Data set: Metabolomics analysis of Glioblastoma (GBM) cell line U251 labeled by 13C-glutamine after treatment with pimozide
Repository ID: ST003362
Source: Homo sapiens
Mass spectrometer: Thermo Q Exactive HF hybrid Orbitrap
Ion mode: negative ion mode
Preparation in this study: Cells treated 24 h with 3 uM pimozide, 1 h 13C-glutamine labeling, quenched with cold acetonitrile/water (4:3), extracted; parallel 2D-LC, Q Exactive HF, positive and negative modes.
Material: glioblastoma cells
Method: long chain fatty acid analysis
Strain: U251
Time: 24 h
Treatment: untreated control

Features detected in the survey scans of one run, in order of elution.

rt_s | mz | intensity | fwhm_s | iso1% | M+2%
372 | 191.108 | 3.6e5 | 9 | 14 | -
372 | 239.060 | 1.9e5 | 7 | 19 | 10
373 | 229.181 | 1.4e5 | 7 | 16 | -
373 | 301.120 | 6.5e4 | 6 | - | -
374 | 412.167 | 9.5e4 | 4 | - | -
374 | 303.145 | 3.6e5 | 8 | 16 | -
375 | 207.139 | 8.5e4 | 8 | - | -
375 | 258.153 | 2.6e5 | 6 | - | -
376 | 313.148 | 6.4e4 | 9 | - | -
376 | 471.260 | 2.1e5 | 6 | 29 | -
376 | 457.245 | 1.7e5 | 6 | - | -
377 | 227.166 | 3.2e5 | 9 | 14 | -
377 | 321.132 | 3.0e5 | 10 | - | -
377 | 353.070 | 1.8e5 | 9 | - | -
377 | 335.148 | 1.6e5 | 10 | - | -
377 | 218.988 | 8.9e4 | 21 | - | -
377 | 351.122 | 6.9e4 | 4 | - | -
377 | 210.158 | 4.4e5 | 10 | 9 | -
377 | 255.148 | 2.1e5 | 9 | - | -
378 | 215.166 | 7.1e4 | 6 | - | -
378 | 382.073 | 1.4e5 | 10 | 24 | -
378 | 295.155 | 1.1e5 | 13 | - | -
378 | 461.181 | 9.6e4 | 5 | - | -
378 | 343.177 | 8.3e4 | 11 | - | -
378 | 338.123 | 6.8e4 | 10 | - | -
378 | 327.164 | 6.7e4 | 8 | - | -
378 | 287.187 | 9.2e4 | 9 | - | -
378 | 289.121 | 7.0e4 | 5 | - | -
379 | 638.333 | 6.5e4 | 17 | - | -
380 | 445.185 | 6.4e4 | 10 | - | -
380 | 652.349 | 7.1e4 | 17 | 39 | -
380 | 431.170 | 6.1e4 | 6 | - | -
381 | 383.050 | 2.7e5 | 7 | 25 | -
382 | 454.293 | 8.7e4 | 7 | - | -
382 | 253.180 | 1.9e5 | 5 | 17 | -
383 | 437.302 | 1.3e5 | 8 | - | -
383 | 451.318 | 1.2e5 | 7 | 30 | -
383 | 270.171 | 1.0e5 | 8 | - | -
383 | 285.207 | 1.7e5 | 12 | - | -
384 | 367.182 | 8.9e4 | 5 | 26 | -
